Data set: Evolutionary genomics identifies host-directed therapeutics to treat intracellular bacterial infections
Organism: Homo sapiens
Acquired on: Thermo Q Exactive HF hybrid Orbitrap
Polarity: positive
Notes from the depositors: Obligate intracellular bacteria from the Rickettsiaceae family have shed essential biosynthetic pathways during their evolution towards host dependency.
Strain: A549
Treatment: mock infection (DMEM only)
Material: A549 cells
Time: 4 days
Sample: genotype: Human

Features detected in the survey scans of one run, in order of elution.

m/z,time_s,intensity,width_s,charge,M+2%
169.1222,82,4.4e5,2,-,-
109.1011,82,4.3e5,3,-,-
171.9928,82,4.1e5,4,-,-
274.1649,82,3.9e5,1,-,-
320.1701,82,3.8e5,3,-,-
91.0542,82,3.7e5,3,-,-
169.0858,82,3.5e5,2,-,-
328.2326,82,3.2e5,2,-,-
123.1167,82,3.1e5,2,-,-
334.1861,82,3.0e5,2,-,-
141.0909,82,2.8e5,2,-,-
216.1229,82,2.7e5,2,-,-
181.1221,82,2.6e5,2,-,-
335.1269,82,2.8e6,2,-,-
260.1677,82,1.8e6,1,-,-
288.1551,82,1.8e6,2,-,-
165.1121,82,1.6e6,2,-,-
332.1813,82,1.5e6,1,-,-
156.1019,82,1.3e6,2,-,-
229.1181,82,1.3e6,2,-,-
174.1123,82,1.2e6,2,-,-
458.2604,82,1.1e6,2,-,-
158.1175,82,1.1e6,2,-,-
97.0396,82,1.1e6,3,-,-
182.1386,82,1.0e6,2,-,-
86.0600,82,7.5e5,4,-,-
340.3935,82,7.3e5,2,-,-
314.1807,82,7.3e5,2,-,-
125.0960,82,6.8e5,2,-,-
143.1066,82,6.7e5,2,-,-
102.0549,82,6.5e5,2,-,-
162.1124,82,6.2e5,2,-,-
126.0913,82,5.7e5,2,-,-
270.1546,82,5.4e5,2,-,-
132.0768,82,4.7e5,1,-,-
139.0752,82,4.3e5,2,-,-
144.1019,82,3.3e5,2,-,-
154.0862,82,3.2e5,2,-,-
128.0706,82,3.0e5,3,-,-
149.0961,82,2.5e5,2,-,-
746.6046,83,2.9e6,2,1,-
60.0445,83,2.8e6,4,-,-
217.1043,83,2.4e6,2,-,-
200.9955,83,2.1e6,2,-,-
744.5889,83,1.8e6,2,1,-
720.5882,83,1.8e6,2,1,-
784.5840,83,1.7e6,2,1,-
564.3585,83,1.7e6,2,-,-
246.1521,83,1.7e6,2,-,-
370.3676,83,1.6e6,2,-,-
716.5582,83,1.4e6,2,1,-
746.5682,83,1.3e6,2,1,-
334.1426,83,1.3e6,2,-,-
233.1125,83,1.3e6,2,-,-
327.2010,83,1.2e6,2,-,-
608.3849,83,1.2e6,2,1,-
756.5532,83,1.2e6,2,-,-
692.5582,83,1.1e6,2,1,-
678.5064,83,1.0e6,2,1,-
357.2355,83,8.7e5,2,-,-
782.5687,83,8.1e5,2,-,-
690.5426,83,7.4e5,2,1,-
398.3989,83,7.1e5,2,-,-
81.3932,83,7.0e5,2,-,-
770.6044,83,6.9e5,2,-,-
718.5377,83,6.9e5,2,-,-
401.2618,83,6.8e5,2,-,-
286.3101,83,6.8e5,2,-,-
772.6203,83,6.6e5,2,-,-
768.5892,83,6.4e5,2,-,-
72.0444,83,5.6e5,6,-,-
84.5078,83,5.0e5,2,-,-
120.0655,83,4.6e5,2,-,-
774.5993,83,4.4e5,2,-,-
810.5995,83,4.2e5,1,-,-
832.4771,83,3.6e5,2,-,-
81.5048,83,2.7e5,2,-,-
753.6114,83,2.5e5,2,-,-
84.6194,83,2.5e5,2,-,-
84.0807,83,3.0e6,2,-,-
704.5223,83,2.9e6,2,1,-
110.5218,83,2.1e6,6,-,-
720.5523,83,1.4e6,3,1,-
342.3363,83,1.2e6,2,-,-
214.2527,83,1.0e6,2,-,-
196.0478,83,9.9e5,8,-,-
379.2485,83,8.7e5,2,-,-
98.0136,83,8.0e5,4,-,-
416.2273,83,5.3e5,2,-,-
107.5173,83,4.8e5,4,-,-
68.9937,83,4.1e5,6,-,-
183.1360,83,2.9e5,2,-,-
109.5238,83,2.8e5,2,-,-
97.5143,83,1.2e6,5,-,-
149.0787,83,7.5e5,1,-,-
430.3887,83,6.7e5,5,-,-
402.3574,83,6.1e5,5,-,-
423.2743,83,5.8e5,2,2,-
445.2880,83,5.8e5,3,-,-
214.1015,83,5.4e5,9,-,-
358.3676,83,4.9e5,5,-,-
345.1764,83,4.6e5,1,-,-
314.3051,83,4.3e5,1,-,-
108.0807,83,4.1e5,3,-,-
157.1221,83,3.3e5,2,-,-
202.1072,83,3.2e5,1,-,-
489.3134,83,3.1e5,2,-,-
89.0709,84,1.9e6,2,-,-
109.0224,84,1.8e6,6,-,-
174.1487,84,4.4e5,3,-,-
77.0389,84,4.2e5,8,-,-
96.9718,84,3.4e5,4,-,-
83.0603,84,2.7e6,3,-,-
130.0862,84,1.4e6,3,-,-
109.5216,84,1.0e6,5,-,-
290.2687,84,9.2e5,2,-,-
107.0702,84,7.7e5,4,-,-
163.9904,84,5.7e5,5,-,-
206.1386,84,5.1e5,4,-,-
318.7921,84,5.0e5,8,-,-
184.9890,84,4.6e5,8,-,-
357.8228,84,4.5e5,5,-,-
334.9095,84,3.2e5,6,-,-
326.9198,85,2.0e6,8,-,-
173.0783,85,1.9e6,2,-,-
183.9847,85,9.6e5,2,-,-
505.7488,85,7.4e5,5,-,-
366.7977,85,5.1e5,6,-,-
139.9981,85,4.8e5,4,-,-
400.8446,85,3.7e5,6,-,-
88.5090,85,2.7e5,2,-,-
264.8727,85,2.3e5,6,-,-
87.0804,85,2.3e5,5,-,-
80.0494,85,2.2e6,4,1,-
119.0604,85,1.7e6,2,-,-
285.8932,85,1.4e6,7,-,-
96.0443,85,1.2e6,2,-,-
405.8240,85,1.1e6,5,-,-
138.0912,85,9.9e5,2,-,-
246.8623,85,7.9e5,5,-,-
133.0970,85,5.9e5,2,-,-
389.2027,85,5.8e5,3,-,-
409.8203,85,5.8e5,7,-,-
303.9038,85,5.7e5,4,-,-
268.0021,85,4.7e5,2,-,-
464.7225,85,4.5e5,4,-,-
377.8291,85,3.7e5,4,-,-
110.5185,85,3.4e5,6,-,-
300.9202,85,3.4e5,6,-,-
96.9612,85,3.4e5,6,-,-
118.1227,85,2.5e5,4,-,-
359.8182,85,1.7e6,7,-,-
264.0063,85,1.6e6,2,-,-
219.9723,85,1.3e6,2,-,-
332.9105,85,1.2e6,8,-,-
266.0069,85,1.0e6,2,-,-
286.8916,85,8.4e5,5,-,-
123.4398,85,7.6e5,2,-,-
116.1433,85,6.7e5,8,-,-
164.0818,85,5.9e5,2,-,-
433.8186,85,5.9e5,7,-,-
78.0341,85,5.5e5,2,-,-
336.8023,85,4.6e5,7,-,-
199.1804,85,4.1e5,10,-,-
95.9734,85,4.0e5,5,-,-
210.0582,85,3.2e5,18,-,-
73.0759,85,3.2e5,4,-,-
314.1463,85,3.1e5,3,-,-
92.0368,85,3.1e5,6,-,-
409.9372,85,2.6e5,2,-,-
182.1901,85,2.6e5,5,-,-
182.9393,85,2.6e5,6,-,-
314.8494,85,2.5e5,6,-,-
354.7685,85,2.3e5,5,-,-
291.8843,86,6.4e5,9,-,-
89.1073,86,3.9e5,4,-,-
395.7949,86,3.5e5,4,-,-
141.0657,86,3.3e5,8,-,-
214.1458,86,2.8e5,8,-,-
307.8995,86,5.9e5,8,-,-
327.9180,87,1.0e6,7,-,-
227.1752,87,9.8e5,4,-,-
88.1121,87,9.7e5,16,-,-
118.0862,87,8.4e5,10,-,-
157.1699,87,6.1e5,2,-,-
341.9234,87,5.6e5,23,-,-
364.7975,87,4.9e5,6,-,-
227.1388,87,4.6e5,7,-,-
299.9123,87,4.1e5,10,-,-
125.1072,87,3.7e5,15,-,-
370.2949,87,3.5e5,4,-,-
224.2007,87,3.4e5,4,-,-
397.7938,87,2.9e5,6,-,-
329.9179,87,1.6e6,8,-,-
407.8242,87,1.1e6,6,-,-
182.9946,87,7.8e5,8,-,-
219.0974,87,3.3e5,2,-,-
204.0978,87,3.3e5,6,-,-
274.2737,87,1.3e6,4,1,-
182.9775,88,5.7e5,5,-,-
